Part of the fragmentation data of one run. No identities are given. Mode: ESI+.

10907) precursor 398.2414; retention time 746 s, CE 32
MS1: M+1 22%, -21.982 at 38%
• 398.241 : 999
• 398.487 : 6

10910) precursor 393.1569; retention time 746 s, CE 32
• 375.185 : 999
• 376.260 : 608
• 305.182 : 256
• 357.175 : 231
• 267.091 : 201
• 223.064 : 134
• 241.075 : 106
• 379.210 : 103
• 285.101 : 101
• 321.131 : 90

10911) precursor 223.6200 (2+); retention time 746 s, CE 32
• 216.612 : 999
• 207.607 : 871
• 217.114 : 204
• 208.108 : 187
• 223.620 : 149
• 226.043 : 123
• 227.023 : 62
• 207.032 : 46
• 348.158 : 33
• 57.070 : 25

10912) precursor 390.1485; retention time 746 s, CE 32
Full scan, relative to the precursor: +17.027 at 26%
• 372.142 : 999
• 318.128 : 802
• 55.935 : 610
• 376.190 : 536
• 268.041 : 450
• 72.938 : 338
• 165.972 : 293
• 358.199 : 266
• 357.197 : 230
• 81.070 : 214

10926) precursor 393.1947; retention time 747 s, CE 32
• 376.259 : 999
• 393.198 : 539
• 375.184 : 248
• 305.182 : 73
• 267.090 : 54
• 302.187 : 52
• 357.177 : 52
• 223.064 : 37
• 292.201 : 34
• 241.076 : 31

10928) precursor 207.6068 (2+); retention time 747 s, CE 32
• 216.613 : 999
• 192.971 : 844
• 178.957 : 812
• 146.968 : 688
• 207.606 : 651
• 146.996 : 471
• 84.960 : 451
• 99.080 : 391
• 175.984 : 381
• 160.948 : 327

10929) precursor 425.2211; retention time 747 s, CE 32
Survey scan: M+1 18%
• 393.195 : 999
• 375.184 : 407
• 411.206 : 378
• 267.090 : 82
• 357.172 : 79
• 425.222 : 77
• 305.182 : 70
• 285.099 : 60
• 241.073 : 56
• 331.153 : 50

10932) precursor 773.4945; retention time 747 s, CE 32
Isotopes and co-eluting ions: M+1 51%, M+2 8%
• 398.241 : 999

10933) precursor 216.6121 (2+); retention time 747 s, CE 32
• 99.081 : 999
• 189.019 : 775
• 202.961 : 359
• 216.612 : 290
• 207.607 : 243
• 188.967 : 234
• 209.125 : 215
• 188.024 : 211
• 186.969 : 195
• 73.065 : 170

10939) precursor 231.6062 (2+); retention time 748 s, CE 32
• 224.598 : 999
• 58.065 : 957
• 215.593 : 710
• 224.099 : 380
• 215.096 : 345
• 143.070 : 310
• 59.069 : 292
• 57.070 : 278
• 213.243 : 262
• 217.037 : 221

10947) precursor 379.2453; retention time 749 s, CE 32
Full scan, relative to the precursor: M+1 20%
• 379.245 : 999
• 361.235 : 88

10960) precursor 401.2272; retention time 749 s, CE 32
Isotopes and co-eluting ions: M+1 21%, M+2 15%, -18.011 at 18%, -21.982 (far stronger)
• 401.228 : 999
• 339.193 : 21
• 383.216 : 18
• 357.200 : 9
• 365.215 : 7

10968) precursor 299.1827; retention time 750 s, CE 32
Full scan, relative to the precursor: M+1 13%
• 299.183 : 999
• 215.144 : 13
• 281.190 : 12
• 159.081 : 7
• 285.032 : 5
• 131.085 : 5

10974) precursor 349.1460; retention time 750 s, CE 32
• 349.150 : 999
• 272.982 : 417
• 139.016 : 137
• 335.208 : 101
• 331.134 : 88
• 72.937 : 60
• 283.113 : 55
• 317.199 : 46
• 347.127 : 42
• 196.973 : 39

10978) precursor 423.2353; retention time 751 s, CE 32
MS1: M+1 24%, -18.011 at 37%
• 423.235 : 999
• 391.167 : 72
• 409.189 : 28
• 216.718 : 23
• 89.361 : 17

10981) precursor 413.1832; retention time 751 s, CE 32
• 301.140 : 999
• 333.175 : 642
• 395.213 : 579
• 323.154 : 316
• 189.013 : 225
• 351.188 : 225
• 359.200 : 187
• 321.138 : 170
• 174.991 : 135
• 171.004 : 132

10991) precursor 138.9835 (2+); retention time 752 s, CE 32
• 239.812 : 999
• 268.082 : 906

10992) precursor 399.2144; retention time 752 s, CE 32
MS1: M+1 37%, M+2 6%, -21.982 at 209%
• 381.193 : 999
• 84.081 : 261
• 132.104 : 193

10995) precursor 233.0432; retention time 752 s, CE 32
• 201.045 : 999
• 173.049 : 777
• 219.020 : 293
• 155.038 : 257
• 84.960 : 190
• 205.011 : 154
• 191.059 : 144
• 189.017 : 104
• 100.991 : 93
• 99.080 : 85

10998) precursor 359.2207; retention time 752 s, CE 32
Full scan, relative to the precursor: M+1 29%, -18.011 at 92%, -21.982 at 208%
• 359.222 : 999
• 341.211 : 113
• 313.209 : 55
• 184.965 : 34

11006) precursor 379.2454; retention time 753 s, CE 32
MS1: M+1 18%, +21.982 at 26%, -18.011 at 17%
• 361.234 : 999
• 350.419 : 579
• 194.165 : 567
• 72.955 : 510

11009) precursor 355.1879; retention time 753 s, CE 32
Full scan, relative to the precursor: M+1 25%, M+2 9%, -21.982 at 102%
• 355.184 : 999
• 198.126 : 28
• 286.110 : 16

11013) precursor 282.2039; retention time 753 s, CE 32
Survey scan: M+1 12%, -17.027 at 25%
• 250.178 : 999
• 282.206 : 843
• 253.880 : 36
• 84.960 : 33
• 250.238 : 25
• 225.879 : 24
• 264.206 : 23
• 197.894 : 23

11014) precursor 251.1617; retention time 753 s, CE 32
• 98.984 : 999
• 173.011 : 132
• 206.980 : 118
• 161.012 : 103
• 174.994 : 95
• 236.994 : 74
• 188.971 : 63
• 84.960 : 62
• 219.056 : 46
• 218.978 : 44

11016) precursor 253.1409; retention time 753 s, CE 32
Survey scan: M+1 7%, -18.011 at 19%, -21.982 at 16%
• 253.140 : 999
• 98.984 : 389
• 84.960 : 107
• 238.943 : 57
• 221.153 : 32
• 175.003 : 27
• 163.005 : 22
• 176.990 : 22
• 208.981 : 16
• 57.070 : 15

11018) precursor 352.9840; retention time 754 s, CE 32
• 353.230 : 999
• 352.981 : 12
• 353.435 : 8
• 353.393 : 7

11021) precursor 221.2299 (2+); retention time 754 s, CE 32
• 129.139 : 999
• 163.006 : 901
• 175.005 : 855
• 112.112 : 588
• 84.960 : 535
• 203.222 : 369
• 161.012 : 305
• 144.996 : 251
• 57.070 : 243
• 99.081 : 240

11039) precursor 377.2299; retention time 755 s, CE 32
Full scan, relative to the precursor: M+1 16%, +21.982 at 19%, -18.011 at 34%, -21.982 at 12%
• 377.234 : 999
• 359.223 : 32
• 217.247 : 21
• 349.411 : 18
• 372.778 : 16
• 148.924 : 16
• 153.191 : 15
• 80.948 : 14
• 57.070 : 14

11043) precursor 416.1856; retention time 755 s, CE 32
• 384.170 : 999
• 244.039 : 613
• 245.046 : 508
• 262.048 : 413
• 402.174 : 280
• 246.151 : 234
• 55.934 : 223
• 144.957 : 203
• 370.188 : 201
• 128.965 : 191

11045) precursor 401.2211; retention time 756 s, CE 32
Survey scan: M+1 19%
• 369.196 : 999
• 387.206 : 260
• 239.098 : 41
• 351.180 : 41
• 241.072 : 41
• 333.175 : 39
• 221.083 : 36
• 383.217 : 34
• 387.101 : 30
• 259.089 : 28

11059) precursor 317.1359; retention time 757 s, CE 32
• 299.156 : 999
• 317.140 : 468
• 281.189 : 125
• 215.143 : 75
• 285.138 : 66
• 84.960 : 65
• 159.116 : 61
• 201.044 : 54
• 201.128 : 46
• 159.083 : 45

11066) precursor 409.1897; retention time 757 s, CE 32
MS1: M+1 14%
• 409.193 : 999
• 215.059 : 945
• 321.175 : 702
• 303.162 : 685
• 233.066 : 337
• 347.188 : 274
• 197.049 : 260
• 80.948 : 237
• 311.101 : 191
• 185.106 : 190

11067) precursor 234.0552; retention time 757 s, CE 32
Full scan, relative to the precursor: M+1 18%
• 145.049 : 999
• 202.048 : 945
• 174.052 : 750
• 84.960 : 420
• 72.937 : 368
• 173.046 : 256
• 90.947 : 256
• 220.024 : 255
• 99.044 : 236
• 173.972 : 225

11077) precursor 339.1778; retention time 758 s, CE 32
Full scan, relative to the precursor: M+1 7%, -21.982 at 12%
• 339.176 : 999
• 62.982 : 61
• 311.047 : 53
• 220.882 : 29
• 322.948 : 27
• 202.873 : 27
• 218.865 : 25
• 293.038 : 22
• 310.930 : 21
• 163.009 : 19

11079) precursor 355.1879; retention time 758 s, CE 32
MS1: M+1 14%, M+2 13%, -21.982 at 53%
• 355.184 : 999
• 203.020 : 42
• 185.010 : 42
• 337.173 : 39
• 199.022 : 15
• 245.104 : 14
• 302.790 : 13
• 80.947 : 12
• 58.917 : 12
• 341.232 : 11

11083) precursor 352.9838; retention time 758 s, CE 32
• 352.981 : 999
• 277.225 : 517

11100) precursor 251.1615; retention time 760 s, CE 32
• 98.984 : 999
• 173.011 : 235
• 206.979 : 181
• 161.011 : 135
• 236.993 : 127
• 188.970 : 109
• 219.017 : 97
• 174.992 : 90
• 84.960 : 77
• 218.977 : 68

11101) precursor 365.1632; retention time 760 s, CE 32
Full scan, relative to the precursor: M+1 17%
• 336.931 : 999
• 351.151 : 949
• 218.868 : 535
• 321.135 : 399
• 202.874 : 327
• 295.086 : 311
• 303.126 : 269
• 239.022 : 224
• 333.192 : 194
• 339.152 : 190

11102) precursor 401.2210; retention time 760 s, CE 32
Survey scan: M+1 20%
• 369.195 : 999
• 387.205 : 380
• 239.095 : 135
• 257.106 : 99
• 221.083 : 41
• 241.075 : 37
• 333.178 : 29
• 383.219 : 28
• 351.187 : 26

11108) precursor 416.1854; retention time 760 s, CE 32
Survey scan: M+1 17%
• 233.138 : 999
• 284.070 : 967
• 246.148 : 947
• 289.204 : 926
• 384.166 : 786
• 313.074 : 588
• 244.207 : 560
• 232.133 : 544
• 266.062 : 544
• 302.083 : 452

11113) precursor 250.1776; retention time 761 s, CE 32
• 98.984 : 999
• 173.011 : 404
• 80.948 : 351
• 221.907 : 332
• 206.982 : 322
• 161.011 : 209
• 232.077 : 196
• 84.959 : 184
• 113.941 : 172
• 193.915 : 166

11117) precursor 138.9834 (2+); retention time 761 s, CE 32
• 161.216 : 999
• 129.663 : 993

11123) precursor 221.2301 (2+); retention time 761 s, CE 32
• 163.006 : 999
• 175.006 : 848
• 129.139 : 598
• 112.113 : 382
• 84.960 : 359
• 161.012 : 317
• 203.224 : 296
• 144.995 : 295
• 207.015 : 253
• 57.070 : 207

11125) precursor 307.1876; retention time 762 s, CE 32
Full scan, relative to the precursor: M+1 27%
• 80.948 : 999
• 84.960 : 876
• 222.882 : 784
• 278.849 : 711
• 220.882 : 702
• 202.871 : 641
• 206.888 : 581
• 279.133 : 498
• 70.942 : 479
• 97.064 : 419

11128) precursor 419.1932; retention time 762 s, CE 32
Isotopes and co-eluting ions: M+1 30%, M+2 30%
• 387.165 : 999
• 373.296 : 316
• 315.982 : 293
• 391.165 : 247
• 174.989 : 223

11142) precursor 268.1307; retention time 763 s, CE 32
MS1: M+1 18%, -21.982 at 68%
• 268.128 : 999
• 84.960 : 260
• 253.910 : 175
• 235.997 : 156
• 182.029 : 156

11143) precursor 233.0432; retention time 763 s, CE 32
• 201.045 : 999
• 173.049 : 789
• 219.029 : 291
• 155.038 : 287
• 84.960 : 199
• 205.010 : 175
• 191.058 : 151
• 189.016 : 110
• 99.080 : 102
• 100.991 : 101

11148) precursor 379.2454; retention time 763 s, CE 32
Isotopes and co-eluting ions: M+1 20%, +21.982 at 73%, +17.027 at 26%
• 80.948 : 999
• 216.274 : 967
• 117.062 : 945
• 285.084 : 889

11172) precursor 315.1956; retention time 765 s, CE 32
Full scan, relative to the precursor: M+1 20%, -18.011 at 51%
• 315.199 : 999
• 297.185 : 445
• 159.080 : 130
• 199.110 : 129
• 221.153 : 116
• 301.053 : 114
• 99.080 : 111
• 183.081 : 109
• 105.070 : 103
• 71.085 : 98

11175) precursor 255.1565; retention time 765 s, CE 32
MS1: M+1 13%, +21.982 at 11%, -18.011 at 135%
• 255.158 : 999
• 84.960 : 524
• 222.994 : 238
• 213.009 : 200
• 241.005 : 184
• 208.978 : 173
• 194.999 : 133
• 139.072 : 133
• 226.990 : 124
• 164.990 : 103

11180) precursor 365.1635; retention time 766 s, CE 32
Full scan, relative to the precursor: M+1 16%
• 351.147 : 999
• 333.137 : 374
• 336.935 : 51
• 315.125 : 39
• 277.075 : 39
• 218.868 : 28
• 305.142 : 27
• 323.155 : 21

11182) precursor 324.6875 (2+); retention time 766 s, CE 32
• 297.032 : 999
• 85.029 : 692
• 202.874 : 610
• 296.951 : 530
• 220.885 : 490
• 290.961 : 452
• 218.869 : 379
• 308.970 : 373
• 278.944 : 286
• 314.963 : 284

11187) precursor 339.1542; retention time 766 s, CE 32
• 339.151 : 999
• 311.044 : 80
• 202.871 : 69
• 220.880 : 60
• 322.948 : 43
• 218.867 : 42
• 310.928 : 37
• 304.938 : 36
• 163.009 : 29
• 62.982 : 25

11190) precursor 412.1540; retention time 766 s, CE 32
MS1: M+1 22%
• 380.124 : 999
• 292.040 : 271
• 398.147 : 263
• 253.981 : 171
• 322.120 : 150
• 192.843 : 147
• 249.962 : 146

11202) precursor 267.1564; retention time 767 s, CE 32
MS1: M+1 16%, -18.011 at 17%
• 267.155 : 999
• 155.031 : 297
• 84.959 : 19
• 209.115 : 18
• 206.926 : 17
• 106.962 : 12

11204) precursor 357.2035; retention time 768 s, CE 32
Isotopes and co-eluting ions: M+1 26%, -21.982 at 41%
• 357.204 : 999
• 218.865 : 5

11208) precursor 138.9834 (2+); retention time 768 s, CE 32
• 64.785 : 999
• 86.590 : 983
• 86.513 : 945

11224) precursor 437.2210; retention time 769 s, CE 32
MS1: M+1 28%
• 405.195 : 999
• 423.205 : 340
• 373.169 : 290
• 387.184 : 262
• 355.157 : 210
• 303.166 : 62
• 391.176 : 56
• 321.177 : 51
• 183.034 : 39
• 419.210 : 33

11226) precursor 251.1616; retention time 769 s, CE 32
• 98.984 : 999
• 173.012 : 299
• 206.980 : 255
• 161.011 : 230
• 236.993 : 192
• 188.968 : 128
• 174.992 : 103
• 80.948 : 100
• 218.979 : 93
• 143.000 : 92

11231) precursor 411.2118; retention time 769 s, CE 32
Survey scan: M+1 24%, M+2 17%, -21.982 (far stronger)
• 411.209 : 999
• 379.186 : 859
• 361.175 : 191
• 339.193 : 81
• 397.191 : 61
• 357.200 : 39
• 279.094 : 29
• 297.106 : 28
• 190.874 : 24
• 80.947 : 24

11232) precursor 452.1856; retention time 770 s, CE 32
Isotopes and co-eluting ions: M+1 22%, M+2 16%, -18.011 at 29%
• 402.153 : 999
• 388.131 : 862
• 420.164 : 691
• 288.044 : 655
• 370.127 : 618
• 306.053 : 480
• 406.197 : 442
• 55.935 : 382
• 408.281 : 373
• 80.948 : 293

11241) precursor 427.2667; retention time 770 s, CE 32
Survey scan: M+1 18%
• 427.267 : 999
• 80.948 : 7
• 324.202 : 7
• 391.145 : 7
• 95.865 : 5

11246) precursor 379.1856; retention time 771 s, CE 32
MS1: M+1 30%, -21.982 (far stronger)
• 379.183 : 999
• 279.094 : 27
• 77.969 : 13
• 116.992 : 12
• 350.405 : 11
• 361.172 : 10
• 347.159 : 9
• 302.804 : 8
• 172.046 : 8
• 58.898 : 7

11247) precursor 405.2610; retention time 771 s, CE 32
• 391.179 : 999
• 373.169 : 994
• 291.090 : 385
• 273.080 : 217
• 405.263 : 156
• 355.157 : 88
• 265.119 : 56
• 183.032 : 56
• 56.965 : 46
• 165.023 : 40

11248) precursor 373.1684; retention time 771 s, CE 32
• 291.091 : 999
• 355.163 : 676
• 273.079 : 523
• 203.059 : 376
• 195.032 : 373
• 56.965 : 309
• 177.022 : 291
• 157.053 : 284
• 247.062 : 277
• 165.023 : 238

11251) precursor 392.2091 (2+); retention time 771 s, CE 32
• 149.025 : 999
• 338.136 : 917
• 374.172 : 555
• 150.028 : 527
• 339.130 : 330
• 266.982 : 329
• 320.119 : 327
• 56.747 : 294
• 59.837 : 272
• 116.376 : 251

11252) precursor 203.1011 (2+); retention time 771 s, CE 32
• 187.088 : 999
• 196.094 : 831
• 185.096 : 648
• 84.960 : 582
• 156.962 : 442
• 110.957 : 435
• 189.016 : 327
• 108.941 : 239
• 129.139 : 225
• 138.952 : 223

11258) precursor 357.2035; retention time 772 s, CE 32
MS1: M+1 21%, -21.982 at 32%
• 357.203 : 999

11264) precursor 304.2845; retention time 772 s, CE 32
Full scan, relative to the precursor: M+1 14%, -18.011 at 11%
• 304.288 : 999
• 256.264 : 232
• 91.054 : 100
• 212.237 : 60
• 88.076 : 60
• 58.065 : 46
• 122.081 : 44
• 74.060 : 32
• 220.885 : 24
• 56.050 : 22

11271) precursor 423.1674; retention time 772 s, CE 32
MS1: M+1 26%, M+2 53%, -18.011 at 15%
• 391.145 : 999
• 373.135 : 508
• 319.119 : 310
• 185.011 : 280
• 291.052 : 243
• 409.156 : 240
• 337.132 : 233
• 203.024 : 197
• 249.137 : 159
• 80.947 : 154

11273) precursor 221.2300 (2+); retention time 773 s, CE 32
• 163.006 : 999
• 175.005 : 804
• 84.960 : 427
• 129.139 : 397
• 144.995 : 347
• 161.013 : 340
• 112.112 : 258
• 160.990 : 253
• 118.981 : 242
• 99.080 : 226

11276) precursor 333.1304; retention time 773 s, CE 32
• 315.195 : 999
• 333.135 : 846
• 297.185 : 369
• 218.868 : 281
• 270.280 : 217
• 159.081 : 165
• 98.985 : 121
• 319.110 : 119
• 231.139 : 114
• 121.066 : 101

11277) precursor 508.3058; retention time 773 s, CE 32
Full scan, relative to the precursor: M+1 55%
• 508.305 : 999
• 80.948 : 200
• 100.954 : 124
• 134.135 : 119

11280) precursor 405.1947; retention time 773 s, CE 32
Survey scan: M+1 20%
• 373.169 : 999
• 391.179 : 472
• 355.158 : 219
• 265.073 : 208
• 247.062 : 132
• 405.193 : 80
• 291.092 : 73
• 183.034 : 38
• 165.024 : 33
• 273.084 : 31

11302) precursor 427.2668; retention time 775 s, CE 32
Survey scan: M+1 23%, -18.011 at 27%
• 427.273 : 999
• 371.129 : 182
• 373.131 : 158
• 377.126 : 146
• 395.136 : 95
• 391.140 : 81
• 389.143 : 81
• 323.114 : 55
• 319.120 : 49
• 413.156 : 46

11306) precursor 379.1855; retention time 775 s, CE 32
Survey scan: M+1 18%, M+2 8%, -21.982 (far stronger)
• 379.185 : 999
• 361.175 : 106
• 339.193 : 58
• 172.047 : 11
• 279.095 : 8
• 116.993 : 7
• 77.969 : 7

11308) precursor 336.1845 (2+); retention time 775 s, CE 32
• 373.169 : 999
• 355.158 : 691
• 299.200 : 245
• 109.101 : 186
• 336.188 : 181
• 215.143 : 179
• 374.174 : 165
• 281.191 : 114
• 356.160 : 112
• 300.204 : 100

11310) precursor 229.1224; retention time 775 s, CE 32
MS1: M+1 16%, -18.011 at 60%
• 169.101 : 999
• 229.119 : 645
• 143.086 : 336
• 183.117 : 229
• 155.086 : 194
• 211.112 : 174
• 145.065 : 123
• 167.086 : 87
• 129.070 : 81
• 141.070 : 68

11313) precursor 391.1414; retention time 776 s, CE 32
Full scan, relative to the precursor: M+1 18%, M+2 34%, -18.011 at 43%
• 373.168 : 999
• 319.120 : 369
• 149.023 : 285
• 355.159 : 261
• 247.062 : 234
• 185.011 : 233
• 265.080 : 204
• 203.021 : 178
• 301.111 : 176
• 359.193 : 140

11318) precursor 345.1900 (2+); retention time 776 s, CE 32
• 373.169 : 999
• 355.155 : 470
• 327.226 : 446
• 296.951 : 346
• 314.964 : 250
• 278.943 : 246
• 299.204 : 243
• 109.102 : 171
• 317.212 : 166
• 215.143 : 159

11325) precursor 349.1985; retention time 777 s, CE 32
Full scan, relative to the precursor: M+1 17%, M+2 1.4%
• 349.198 : 999
• 299.201 : 9
• 272.981 : 7
• 215.144 : 6
• 141.128 : 6

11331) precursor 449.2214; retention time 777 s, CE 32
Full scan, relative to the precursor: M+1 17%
• 417.195 : 999
• 399.184 : 420
• 435.205 : 205
• 329.179 : 114
• 209.048 : 81
• 291.088 : 79
• 381.175 : 71
• 347.190 : 66
• 248.071 : 58
• 191.037 : 51

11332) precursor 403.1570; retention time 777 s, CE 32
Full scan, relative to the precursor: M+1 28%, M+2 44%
• 371.130 : 999
• 389.139 : 357
• 213.036 : 153
• 299.110 : 70
• 72.937 : 68
• 243.050 : 62
• 179.017 : 57
• 166.981 : 55
• 385.232 : 53
• 357.196 : 49

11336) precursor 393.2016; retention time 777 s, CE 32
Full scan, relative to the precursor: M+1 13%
• 379.185 : 999
• 361.180 : 258
• 211.787 : 79

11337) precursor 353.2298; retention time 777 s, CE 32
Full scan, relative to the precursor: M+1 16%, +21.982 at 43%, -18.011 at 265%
• 220.869 : 999
• 266.980 : 971
• 139.015 : 595

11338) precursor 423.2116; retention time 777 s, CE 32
• 405.202 : 999
• 423.215 : 816
• 373.132 : 231
• 391.141 : 212
• 387.189 : 190
• 365.207 : 114
• 319.119 : 113
• 409.162 : 111
• 383.220 : 69
• 185.011 : 51

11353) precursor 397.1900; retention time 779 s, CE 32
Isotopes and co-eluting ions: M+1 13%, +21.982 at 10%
• 365.164 : 999
• 383.173 : 727
• 347.149 : 120
• 303.167 : 92
• 321.174 : 77
• 379.193 : 74
• 103.999 : 61
• 302.242 : 58
• 80.948 : 58
• 380.157 : 55

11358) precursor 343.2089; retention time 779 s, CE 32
• 325.218 : 999
• 307.204 : 484
• 297.873 : 336
• 157.102 : 257
• 280.771 : 251
• 143.087 : 242
• 104.091 : 201
• 102.947 : 200

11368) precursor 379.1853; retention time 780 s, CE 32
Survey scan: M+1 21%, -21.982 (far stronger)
• 379.185 : 999
• 172.047 : 15
• 279.098 : 15
• 361.176 : 14
• 116.992 : 9
• 77.969 : 7
• 339.193 : 5

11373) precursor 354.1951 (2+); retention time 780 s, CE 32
• 373.169 : 999
• 391.179 : 809
• 317.212 : 467
• 299.201 : 349
• 185.096 : 143
• 374.171 : 142
• 281.191 : 133
• 392.183 : 108
• 318.218 : 91
• 201.129 : 82

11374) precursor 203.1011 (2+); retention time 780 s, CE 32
• 185.097 : 999
• 187.088 : 643
• 196.094 : 566
• 147.081 : 433
• 157.101 : 330
• 161.097 : 303
• 156.962 : 302
• 133.065 : 294
• 84.960 : 284
• 105.070 : 252

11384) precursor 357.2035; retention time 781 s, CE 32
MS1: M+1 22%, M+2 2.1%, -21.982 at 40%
• 357.203 : 999
• 339.197 : 11

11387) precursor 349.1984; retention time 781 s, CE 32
• 272.980 : 999
• 299.198 : 468
• 317.212 : 326
• 215.143 : 187
• 218.887 : 164
• 139.014 : 163
• 64.914 : 150
• 69.069 : 145
• 133.065 : 140

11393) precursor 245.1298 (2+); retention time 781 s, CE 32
• 183.912 : 999
• 231.036 : 801
• 218.869 : 525
• 201.025 : 524
• 217.954 : 457
• 185.097 : 436
• 220.883 : 370
• 99.080 : 361
• 196.093 : 329
• 213.960 : 301

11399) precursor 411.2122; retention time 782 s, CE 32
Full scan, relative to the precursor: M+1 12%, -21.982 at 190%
• 397.196 : 999
• 379.186 : 962
• 411.212 : 642
• 361.177 : 146
• 322.311 : 99
• 80.948 : 81

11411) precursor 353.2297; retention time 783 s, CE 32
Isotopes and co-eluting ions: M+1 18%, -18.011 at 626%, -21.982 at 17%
• 353.232 : 999
• 283.130 : 15
• 80.948 : 11
• 266.984 : 11

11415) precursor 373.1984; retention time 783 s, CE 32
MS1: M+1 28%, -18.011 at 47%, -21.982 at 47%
• 373.194 : 999
• 355.260 : 65
• 355.170 : 45
• 359.203 : 28
• 198.815 : 25

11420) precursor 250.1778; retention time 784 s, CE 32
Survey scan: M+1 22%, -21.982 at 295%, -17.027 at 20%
• 250.180 : 999
• 98.984 : 130
• 80.948 : 58
• 203.897 : 54
• 232.078 : 53
• 82.065 : 50
• 173.011 : 50
• 161.010 : 47
• 121.101 : 37
• 206.981 : 36

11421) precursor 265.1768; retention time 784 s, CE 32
• 220.995 : 999
• 84.960 : 733
• 202.986 : 715
• 232.995 : 490
• 251.007 : 453
• 146.976 : 439
• 227.953 : 411
• 57.070 : 368
• 208.887 : 351
• 96.938 : 284

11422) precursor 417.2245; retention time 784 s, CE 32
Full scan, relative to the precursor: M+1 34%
• 417.230 : 999
• 355.224 : 644
• 357.199 : 107
• 137.826 : 82
• 108.842 : 78
• 136.085 : 75

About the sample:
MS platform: Thermo Q Exactive HF-X Orbitrap
Run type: pooled QC
Run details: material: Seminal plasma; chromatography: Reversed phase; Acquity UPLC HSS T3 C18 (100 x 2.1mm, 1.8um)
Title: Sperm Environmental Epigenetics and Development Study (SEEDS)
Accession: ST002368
